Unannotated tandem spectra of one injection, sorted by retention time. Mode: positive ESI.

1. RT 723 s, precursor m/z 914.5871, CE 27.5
strong (>30%): 86.097 91.950 146.982 663.539
medium (5-30%): 77.974 360.680 362.108 787.527 846.604

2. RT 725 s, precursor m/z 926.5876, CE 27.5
strong (>30%): 91.952 675.537
medium (5-30%): 86.097 108.101 146.982 167.874 653.552 799.523 858.584 896.855

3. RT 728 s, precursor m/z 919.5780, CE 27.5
strong (>30%): 91.949 91.955 128.012 146.982 253.830 368.927 578.090 629.549 651.530 759.803 775.522

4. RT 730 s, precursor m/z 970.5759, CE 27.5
strong (>30%): 86.097 91.949 91.954 146.982 651.539 775.522 834.590
medium (5-30%): 238.217 322.286 477.054 629.558 693.372 779.311 929.939

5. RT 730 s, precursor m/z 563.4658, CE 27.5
strong (>30%): 91.951 563.464
medium (5-30%): 93.996 239.728 384.451

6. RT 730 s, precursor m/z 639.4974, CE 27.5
strong (>30%): 91.952 639.497
medium (5-30%): 115.130 133.846 136.997 164.807 237.748 241.131 310.050 577.658

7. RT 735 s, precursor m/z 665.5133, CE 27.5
strong (>30%): 665.514
medium (5-30%): 73.945 91.953 327.229 339.288
weak (<5%): 50.062 80.949 106.867 107.086 115.914 139.161 222.003 453.701 536.872

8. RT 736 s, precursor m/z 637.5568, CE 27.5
strong (>30%): 57.034 57.070 71.086 91.953 93.070 98.119 271.148 281.306 316.722 425.466 496.099 534.532
medium (5-30%): 73.999 81.070

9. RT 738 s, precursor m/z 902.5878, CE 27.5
strong (>30%): 86.097 146.982 651.534 775.532
medium (5-30%): 91.948 91.954 110.094 629.553 834.591

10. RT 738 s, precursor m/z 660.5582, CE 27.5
strong (>30%): 91.952
medium (5-30%): 99.256 123.562 125.812 131.655 137.533 567.226

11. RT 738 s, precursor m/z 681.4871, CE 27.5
strong (>30%): 64.053 91.951 217.098 285.731 458.923

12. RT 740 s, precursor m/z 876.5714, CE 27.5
strong (>30%): 86.097 91.950 146.982 625.516 749.507
medium (5-30%): 197.975 369.055 449.068 550.557 603.538

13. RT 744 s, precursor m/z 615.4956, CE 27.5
strong (>30%): 615.499
medium (5-30%): 91.948 91.954 197.941 208.197 224.884 297.844 310.180 339.861 459.325

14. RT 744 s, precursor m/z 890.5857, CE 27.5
strong (>30%): 146.982 639.534 763.525
medium (5-30%): 86.097 91.949 91.955 142.099 144.122 184.074 199.110 225.185 617.551 822.590

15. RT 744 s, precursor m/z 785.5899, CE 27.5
strong (>30%): 184.074
medium (5-30%): 91.950 91.955 185.078 270.254 736.012
weak (<5%): 56.028 88.927

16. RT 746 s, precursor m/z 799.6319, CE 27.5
strong (>30%): 184.074
medium (5-30%): 91.950 185.077 186.079
weak (<5%): 249.216 481.963 488.449 542.844 659.829

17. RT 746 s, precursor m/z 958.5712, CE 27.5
strong (>30%): 91.953 146.982 509.493 639.537 667.192 671.429
medium (5-30%): 91.948 105.979 370.723

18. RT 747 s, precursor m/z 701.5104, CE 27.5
strong (>30%): 91.953 377.774 541.688 701.510
medium (5-30%): 50.994 127.848

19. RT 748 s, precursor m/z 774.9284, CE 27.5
strong (>30%): 184.074
medium (5-30%): 91.952 164.008 185.078 307.298 352.063 633.523
weak (<5%): 86.097 97.021 120.967 145.999 193.130 502.961 672.327

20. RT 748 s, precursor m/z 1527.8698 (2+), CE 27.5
strong (>30%): 1197.797 1198.805 1527.873
medium (5-30%): 226.460 229.027 231.881 232.532 256.455 352.063 508.975 532.476 1336.874 2490.615 2692.335

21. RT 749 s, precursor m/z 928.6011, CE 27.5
strong (>30%): 86.097 91.951 146.982 677.551 801.540 860.600
medium (5-30%): 84.973 331.027 559.839 655.568 709.314

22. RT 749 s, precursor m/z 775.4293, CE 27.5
strong (>30%): 91.952 184.074 352.063
medium (5-30%): 66.024 146.982 164.009 185.078 212.186 225.923 525.251

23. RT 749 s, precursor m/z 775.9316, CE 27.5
strong (>30%): 184.074 352.062
medium (5-30%): 59.933 67.054 74.086 91.953 146.982 164.008 185.078 208.917 768.736

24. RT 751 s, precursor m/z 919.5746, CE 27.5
strong (>30%): 86.097 91.950 146.982 651.533 834.588
medium (5-30%): 78.928 265.829 343.045 419.412 511.376 763.762 775.529

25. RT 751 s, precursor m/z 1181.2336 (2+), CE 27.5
strong (>30%): 651.539 775.531 834.602 1197.798 1198.807
medium (5-30%): 184.074 476.749 516.607 570.093 682.357 1282.876 1767.208 1772.701 2160.651

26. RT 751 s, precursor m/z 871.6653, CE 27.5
strong (>30%): 68.947 91.953 144.072 184.074 506.895 800.813

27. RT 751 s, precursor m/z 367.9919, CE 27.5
strong (>30%): 64.070 72.007 91.949 91.955 107.077 203.913

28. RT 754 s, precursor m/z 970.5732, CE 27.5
strong (>30%): 146.982 651.535 775.524 834.598
medium (5-30%): 80.089 86.097 91.951 150.891 183.995 251.225 372.420 411.180 629.549 722.334

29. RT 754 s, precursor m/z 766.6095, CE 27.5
strong (>30%): 184.074
medium (5-30%): 91.950

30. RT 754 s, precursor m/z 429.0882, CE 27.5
strong (>30%): 86.090 91.057 91.949 91.954 118.875 165.092 226.164 359.031

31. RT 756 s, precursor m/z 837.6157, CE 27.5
strong (>30%): 184.074
medium (5-30%): 86.097 91.949 91.955 146.982 185.077 654.541

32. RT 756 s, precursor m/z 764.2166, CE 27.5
strong (>30%): 184.074
medium (5-30%): 91.951 185.077 301.060
weak (<5%): 86.097 91.058 167.056 186.079 303.057

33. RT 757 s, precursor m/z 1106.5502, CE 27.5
strong (>30%): 146.983 651.533 775.519 834.591
medium (5-30%): 84.909 86.096 89.085 91.949 91.954 94.022 176.842 398.406 657.071 839.892

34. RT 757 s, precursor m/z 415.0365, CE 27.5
strong (>30%): 73.637 82.785 91.949 91.954 96.239 142.868 220.583

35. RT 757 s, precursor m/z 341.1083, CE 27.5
strong (>30%): 299.063
medium (5-30%): 83.114 91.949 293.156 314.283

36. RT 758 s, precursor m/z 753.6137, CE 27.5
strong (>30%): 184.074
medium (5-30%): 91.947 91.953
weak (<5%): 86.097 110.849 407.227 464.182 589.896

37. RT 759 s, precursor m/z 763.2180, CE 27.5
strong (>30%): 184.074
medium (5-30%): 185.077
weak (<5%): 86.097

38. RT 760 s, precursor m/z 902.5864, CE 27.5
strong (>30%): 86.097 146.982 651.534 775.529
medium (5-30%): 91.954 341.307 629.552 834.599
weak (<5%): 91.948 128.120 175.134 336.098 491.253 597.735

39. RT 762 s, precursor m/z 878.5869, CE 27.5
strong (>30%): 86.097 91.951 146.982 627.536 751.523
medium (5-30%): 86.101 94.999 291.105 375.821 409.794 578.581 605.549 613.298 810.593

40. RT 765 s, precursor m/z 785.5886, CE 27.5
strong (>30%): 184.074
medium (5-30%): 86.097 146.982
weak (<5%): 580.540 602.521

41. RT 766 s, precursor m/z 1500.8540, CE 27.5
strong (>30%): 329.586 632.547 795.961 893.818 983.590 1098.484 1172.777
medium (5-30%): 108.250

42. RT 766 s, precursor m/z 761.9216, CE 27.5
strong (>30%): 184.074
medium (5-30%): 185.077
weak (<5%): 86.097 91.952

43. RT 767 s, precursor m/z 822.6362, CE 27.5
strong (>30%): 146.982 184.074
medium (5-30%): 86.097 91.953 185.078 264.822 316.684 426.346 460.183 617.549 629.351 639.533 763.515
weak (<5%): 120.942

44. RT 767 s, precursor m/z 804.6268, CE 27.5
strong (>30%): 184.074
medium (5-30%): 86.097 91.952 129.830 336.288 344.159 348.864 473.544 597.113 621.482
weak (<5%): 74.048

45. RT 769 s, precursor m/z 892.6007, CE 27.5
strong (>30%): 86.097 91.951 146.982 627.534 751.524
medium (5-30%): 116.007 176.085 219.223 331.798 336.703 477.240 605.548 678.228 810.595

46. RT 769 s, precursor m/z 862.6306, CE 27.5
strong (>30%): 184.074
medium (5-30%): 86.097 91.950 146.983 735.520
weak (<5%): 62.011 164.827 177.834 179.889 569.914 624.116 706.867

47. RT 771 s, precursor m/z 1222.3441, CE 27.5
strong (>30%): 91.952 128.915 146.983 250.792 299.063 638.042 929.438

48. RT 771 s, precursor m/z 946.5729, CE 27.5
strong (>30%): 146.982 627.535 751.526 810.601
medium (5-30%): 86.097 91.948 91.954 605.556
weak (<5%): 71.073 80.926 159.001 467.254 511.564 681.927

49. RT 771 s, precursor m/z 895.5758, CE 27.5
strong (>30%): 86.097 146.982 627.534 751.523 810.599
medium (5-30%): 91.948 91.954 301.867 605.556 654.132
weak (<5%): 100.870

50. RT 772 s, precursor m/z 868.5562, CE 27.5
strong (>30%): 86.097 146.982 605.559 627.534 751.523
medium (5-30%): 91.949 91.955 111.121 301.733 362.675 467.254 722.788 810.597

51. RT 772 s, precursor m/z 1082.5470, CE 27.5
strong (>30%): 91.949 146.982 627.535 751.526 810.599
medium (5-30%): 86.097 232.861 239.140 400.113 411.442 563.239 605.549 720.980 785.016

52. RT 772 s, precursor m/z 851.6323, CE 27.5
strong (>30%): 184.074
medium (5-30%): 86.097 91.947 91.954 185.077
weak (<5%): 172.217 206.237 398.475 400.133 826.848

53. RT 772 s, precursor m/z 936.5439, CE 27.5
strong (>30%): 91.951 146.982 627.532
medium (5-30%): 86.097 220.147 495.952 577.639 602.926 657.633 751.532

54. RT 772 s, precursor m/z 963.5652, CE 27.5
strong (>30%): 91.953 146.983 751.532 810.597
medium (5-30%): 68.068 86.097 166.081 266.318 338.096 422.971 605.549 627.531 673.877 752.514

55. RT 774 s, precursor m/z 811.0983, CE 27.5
strong (>30%): 86.097 146.982 627.534
medium (5-30%): 184.074 605.552 628.535 751.529
weak (<5%): 95.086

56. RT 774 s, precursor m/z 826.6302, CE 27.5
strong (>30%): 162.956 184.074
medium (5-30%): 86.097 91.954 767.501
weak (<5%): 91.948

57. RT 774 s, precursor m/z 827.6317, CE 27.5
strong (>30%): 162.956 184.074
medium (5-30%): 86.097 91.954 185.078 768.495
weak (<5%): 104.108 588.427 693.555

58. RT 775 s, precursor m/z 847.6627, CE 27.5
strong (>30%): 184.074
medium (5-30%): 91.948 91.953 117.029 309.982

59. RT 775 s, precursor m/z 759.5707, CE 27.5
strong (>30%): 184.074
weak (<5%): 86.097

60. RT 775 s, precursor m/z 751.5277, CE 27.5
strong (>30%): 91.952 146.982
medium (5-30%): 70.917 105.038 257.060 486.723 605.552 624.620 627.532 632.645

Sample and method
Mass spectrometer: Thermo Q Exactive Orbitrap
Sample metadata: run type: pooled QC; chromatography: Reversed phase; Thermo Acclaim C30 (150 x 2.1mm,3um); material: Blood (plasma)
Project: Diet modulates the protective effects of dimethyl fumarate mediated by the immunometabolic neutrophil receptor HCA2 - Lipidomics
